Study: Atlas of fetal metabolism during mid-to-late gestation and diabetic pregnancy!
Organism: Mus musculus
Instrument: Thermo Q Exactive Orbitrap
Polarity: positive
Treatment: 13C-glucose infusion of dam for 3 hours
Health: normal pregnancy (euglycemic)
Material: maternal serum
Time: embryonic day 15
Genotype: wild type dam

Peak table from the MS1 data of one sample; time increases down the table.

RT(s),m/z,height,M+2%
1350,295.9659,4.9e3,-
1350,133.0969,4.8e3,-
1350,331.9427,4.7e3,-
1353,346.9806,5.9e4,-
1353,142.9477,2.8e4,-
1353,126.0548,8.8e3,-
1353,212.0742,8.4e3,-
1353,313.9536,7.6e3,-
1353,182.0284,6.8e3,-
1353,147.1011,6.8e3,-
1353,308.9985,6.4e3,-
1353,235.9769,6.0e3,-
1356,374.9019,4.4e4,-
1356,418.8915,4.2e4,-
1356,76.0398,2.2e4,-
1356,202.0680,2.1e4,-
1356,536.8610,1.3e4,-
1356,198.0966,1.2e4,-
1356,212.1110,8.5e3,-
1356,111.0805,6.0e3,-
1360,256.0580,5.3e4,-
1360,212.0326,2.1e4,-
1360,126.0524,1.9e4,-
1360,352.9193,7.9e3,-
1363,432.2364,7.8e4,-
1363,290.2679,7.4e4,-
1363,257.1525,5.4e4,-
1363,212.1288,4.7e4,-
1363,415.2098,4.2e4,-
1363,378.8990,3.5e4,-
1363,284.1957,2.5e4,-
1363,318.9376,2.1e4,-
1363,258.2418,2.0e4,-
1363,406.2208,2.0e4,-
1363,166.9745,1.8e4,-
1363,311.9437,1.7e4,-
1363,339.2629,1.4e4,-
1363,267.2054,1.3e4,-
1363,293.2212,1.1e4,-
1363,340.0400,1.1e4,-
1363,174.1484,1.1e4,-
1363,310.2000,1.1e4,-
1363,257.2212,1.1e4,-
1363,246.1955,9.5e3,-
1363,220.9244,9.3e3,-
1363,161.0956,9.1e3,-
1363,294.2054,8.9e3,-
1363,428.2738,8.9e3,-
1363,203.0521,8.1e3,-
1363,331.1720,8.1e3,-
1366,228.1951,1.3e5,-
1366,237.1953,1.1e5,-
1366,278.2105,5.3e4,-
1366,238.1793,5.0e4,-
1366,250.1793,4.3e4,-
1366,117.0699,4.1e4,-
1366,224.2002,3.4e4,-
1366,272.2574,2.8e4,-
1366,295.2369,2.4e4,-
1366,210.1849,2.1e4,-
1366,332.2781,1.7e4,-
1366,288.2522,1.7e4,-
1366,244.2262,1.7e4,-
1366,318.2990,1.5e4,-
1366,300.2884,1.3e4,-
1366,315.2517,1.3e4,-
1366,225.1953,1.3e4,-
1366,162.1120,1.3e4,-
1366,432.8844,1.2e4,-
1366,423.2474,1.1e4,-
1366,258.2054,1.1e4,-
1366,222.1482,1.1e4,-
1366,261.1587,1.1e4,-
1366,447.9118,1.1e4,-
1366,219.0981,1.0e4,-
1366,177.1269,9.8e3,-
1366,353.2649,9.8e3,-
1366,381.2958,9.6e3,-
1366,306.2989,9.4e3,-
1366,232.1899,9.4e3,-
1366,449.9102,9.2e3,-
1366,316.2833,9.1e3,-
1366,278.9021,9.1e3,-
1366,122.0963,8.9e3,-
1366,230.2104,8.7e3,-
1366,450.0089,8.1e3,-
1366,127.1116,7.1e3,-
1366,299.2570,7.0e3,-
1369,249.1953,6.5e4,-
1369,256.2625,4.8e4,-
1369,200.2004,2.3e4,-
1369,172.1691,2.1e4,-
1369,220.1689,1.5e4,-
1369,330.2162,1.2e4,-
1369,214.2160,1.2e4,-
1369,262.2369,1.0e4,-
1369,218.9355,9.9e3,-
1369,154.1222,9.6e3,-
1369,140.9587,9.6e3,-
1369,181.1330,9.4e3,-
1369,313.1887,8.6e3,-
1369,194.1535,8.4e3,-
1369,119.0855,8.3e3,-
1369,170.1535,7.7e3,-
1369,421.1715,6.5e3,-
1373,209.0682,6.4e4,-
1373,212.0130,4.6e4,-
1373,169.1331,3.9e4,-
1373,122.0811,3.7e4,-
1373,375.9359,3.5e4,-
1373,452.8790,3.2e4,-
1373,338.3404,2.5e4,-
1373,213.0937,2.3e4,-
1373,545.9968,1.7e4,-
1373,216.1953,1.1e4,-
1373,541.0413,1.0e4,-
1373,171.0885,9.1e3,-
1373,188.1641,8.1e3,-
1373,234.1846,7.6e3,-
1373,412.8864,7.5e3,-
1376,212.0618,4.8e4,-
1376,220.1324,4.3e4,-
1376,212.0860,3.4e4,-
1376,212.1050,3.3e4,-
1376,202.1221,2.9e4,-
1376,313.9820,1.9e4,-
1376,212.1358,1.3e4,-
1376,181.1694,1.2e4,-
1376,226.1587,9.2e3,-
1376,240.0471,8.8e3,-
1376,230.1169,8.5e3,-
1376,280.9827,8.2e3,-
1376,162.0909,7.8e3,-
1376,401.8854,7.3e3,-
1379,202.1796,3.7e5,-
1379,274.2730,1.7e5,-
1379,246.2419,1.0e5,-
1379,218.2108,3.6e4,-
1379,370.9807,2.5e4,-
1379,162.0702,1.5e4,-
1379,212.1154,1.5e4,-
1379,215.0155,1.2e4,-
1379,221.0163,1.2e4,-
1379,212.0511,1.2e4,-
1379,445.1632,1.0e4,-
1379,144.0804,9.2e3,-
1379,433.3541,9.1e3,-
1379,139.1226,8.8e3,-
1379,399.8894,7.6e3,-
1379,195.1126,6.3e3,-
1383,143.0392,1.7e5,-
1383,212.1110,1.0e4,-
1383,275.9770,7.9e3,-
1386,212.1751,4.1e4,-
1386,212.0737,1.4e4,-
1386,184.1691,1.1e4,-
1389,212.0588,4.0e4,-
1389,136.1117,8.1e3,-
1392,315.0786,2.4e4,-
1392,104.0427,5.0e3,-
1396,172.1098,5.8e3,-
1399,614.5692,7.4e3,-
1399,312.2519,6.4e3,-
1399,251.1747,5.6e3,-
1403,136.0424,6.2e3,-
1406,212.1787,3.0e4,-
1409,382.1991,1.3e4,-
1409,308.0898,9.2e3,-
1409,223.1683,5.2e3,-
1409,224.1275,4.7e3,-
1413,315.1571,2.8e4,-
1413,296.2573,2.8e4,-
1416,168.1378,8.5e3,-
1416,119.0855,6.4e3,-
1416,104.0824,5.7e3,-
1420,219.1485,8.0e3,-
1423,122.0599,4.1e4,-
1427,242.2832,1.7e4,-
1427,270.3143,4.9e3,-
1427,390.9623,4.6e3,-
1427,147.0549,4.5e3,-
1427,444.8924,4.3e3,-
1430,214.2521,1.4e4,-
1430,500.8879,4.3e3,-
1430,518.8983,3.7e3,-
1434,147.0760,1.3e4,-
1437,212.1159,7.5e3,-
1437,504.8589,3.9e3,-
1437,247.2258,3.2e3,-
1441,346.0188,4.0e3,-
1441,145.9851,4.0e3,-
1441,168.0958,3.5e3,-
1445,194.9967,4.6e3,-
1455,495.9326,4.2e3,-
1459,346.0079,4.5e3,-
1459,200.9674,4.0e3,-
1459,324.1428,3.6e3,-
1459,131.1063,3.5e3,-
1459,265.1650,3.4e3,-
1462,170.1537,4.2e3,-
